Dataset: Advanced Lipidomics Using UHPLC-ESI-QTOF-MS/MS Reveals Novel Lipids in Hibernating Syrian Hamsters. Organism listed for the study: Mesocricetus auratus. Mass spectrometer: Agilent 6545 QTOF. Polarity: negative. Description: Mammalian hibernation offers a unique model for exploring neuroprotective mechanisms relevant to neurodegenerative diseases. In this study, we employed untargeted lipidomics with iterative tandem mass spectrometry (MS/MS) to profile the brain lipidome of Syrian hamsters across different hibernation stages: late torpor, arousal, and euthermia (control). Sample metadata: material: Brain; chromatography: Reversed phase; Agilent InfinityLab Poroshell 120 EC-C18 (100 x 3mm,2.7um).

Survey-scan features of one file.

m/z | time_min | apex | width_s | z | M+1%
742.538 | 5.79 | 1.2e3 | 6 | 1 | 57
455.277 | 5.79 | 7.8e2 | 12 | - | -
213.058 | 5.79 | 7.5e2 | 5 | - | -
467.410 | 5.80 | 7.2e2 | 12 | - | -
126.058 | 5.80 | 5.0e2 | 8 | - | -
394.317 | 5.82 | 5.9e2 | 19 | - | -
87.045 | 5.82 | 9.6e2 | 12 | - | -
96.960 | 5.82 | 5.6e2 | 23 | - | -
918.987 | 5.82 | 5.4e2 | 5 | - | -
1089.538 | 5.82 | 6.9e2 | 7 | - | -
1089.035 | 5.83 | 1.2e3 | 5 | - | -
154.947 | 5.84 | 5.5e2 | 28 | - | -
919.646 | 5.84 | 7.9e2 | 5 | - | -
664.530 | 5.84 | 5.6e2 | 5 | - | -
1077.042 | 5.85 | 2.1e3 | 6 | 2 | 129
881.517 | 5.85 | 1.7e3 | 5 | 1 | 52
1129.034 | 5.85 | 1.2e3 | 4 | 2 | 83
1170.537 | 5.85 | 5.3e2 | 6 | - | -
1088.032 | 5.86 | 2.0e3 | 6 | 2 | 92
411.383 | 5.86 | 6.4e2 | 7 | - | -
408.347 | 5.86 | 6.3e2 | 5 | - | -
1130.538 | 5.86 | 5.8e2 | 4 | - | -
856.651 | 5.86 | 2.5e3 | 8 | 1 | 62
638.536 | 5.86 | 1.8e3 | 5 | 1 | 42
641.509 | 5.86 | 8.2e2 | 6 | - | -
920.647 | 5.86 | 4.9e2 | 8 | - | -
892.627 | 5.86 | 7.8e2 | 8 | - | -
807.503 | 5.87 | 7.2e2 | 8 | - | -
185.081 | 5.89 | 7.9e2 | 5 | - | -
469.006 | 5.89 | 5.8e2 | 3 | - | -
858.658 | 5.89 | 5.2e2 | 13 | - | -
780.527 | 5.89 | 1.2e3 | 5 | - | -
313.238 | 5.89 | 5.2e2 | 15 | - | -
473.385 | 5.89 | 1.7e3 | 5 | 1 | 30
146.967 | 5.90 | 9.0e2 | 3 | - | -
369.300 | 5.90 | 5.9e2 | 8 | - | -
352.998 | 5.90 | 5.9e2 | 67 | - | -
781.531 | 5.91 | 6.1e2 | 6 | - | -
479.372 | 5.91 | 6.1e2 | 5 | - | -
439.378 | 5.91 | 1.7e3 | 47 | - | -
